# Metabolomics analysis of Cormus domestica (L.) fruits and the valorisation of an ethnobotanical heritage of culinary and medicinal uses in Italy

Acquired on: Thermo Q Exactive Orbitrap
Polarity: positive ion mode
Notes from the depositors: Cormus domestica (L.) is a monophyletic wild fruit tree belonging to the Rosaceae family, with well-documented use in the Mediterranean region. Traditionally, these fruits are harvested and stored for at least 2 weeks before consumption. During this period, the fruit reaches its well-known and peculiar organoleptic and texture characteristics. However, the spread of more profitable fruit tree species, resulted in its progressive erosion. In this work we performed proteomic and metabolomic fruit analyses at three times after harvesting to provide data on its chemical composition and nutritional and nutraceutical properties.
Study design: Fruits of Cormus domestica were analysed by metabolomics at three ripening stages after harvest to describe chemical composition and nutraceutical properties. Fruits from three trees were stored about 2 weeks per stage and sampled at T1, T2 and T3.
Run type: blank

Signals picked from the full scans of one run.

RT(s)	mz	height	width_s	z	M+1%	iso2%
534	301.285	1.8e6	3	1	17	-
534	241.177	1.2e6	3	-	-	-
534	219.195	6.6e5	3	-	-	-
534	310.235	3.6e5	2	-	-	-
534	247.167	1.1e6	3	-	-	-
534	240.232	2.8e5	11	-	-	-
535	265.141	7.9e5	5	-	-	-
535	367.245	6.2e5	9	-	-	-
535	670.373	3.9e5	4	-	-	-
535	362.926	3.1e5	7	-	-	-
535	165.091	3.4e5	61	-	-	-
535	149.018	4.1e5	4	-	-	-
535	130.965	4.0e5	4	-	-	-
536	243.195	4.9e5	6	-	-	-
536	329.208	3.0e5	3	-	-	-
536	165.988	2.8e5	24	-	-	-
536	323.183	2.7e5	6	-	-	-
537	198.185	1.1e6	3	-	-	-
537	176.988	2.8e5	47	-	-	-
537	141.958	1.3e6	9	-	-	-
537	220.167	7.3e5	3	-	-	-
537	191.179	7.1e5	3	-	-	-
537	257.211	6.7e5	5	-	-	-
537	347.125	5.8e5	3	-	-	-
537	331.188	5.5e5	3	-	-	-
537	265.156	3.7e5	2	-	-	-
537	322.237	2.9e5	1	-	-	-
537	294.206	1.2e6	3	-	-	-
537	221.117	1.2e6	3	-	-	-
537	265.177	1.1e6	8	1	19	-
537	336.253	4.0e5	2	-	-	-
538	259.130	8.1e5	3	-	-	-
538	315.156	4.4e5	2	-	-	-
538	283.188	4.3e5	5	-	-	-
538	177.980	1.9e6	26	-	-	-
538	267.156	1.5e6	4	1	14	-
538	301.075	2.8e5	34	-	-	-
539	311.161	1.0e6	3	-	-	-
539	319.224	3.2e5	5	-	-	-
539	289.179	7.9e5	6	-	-	-
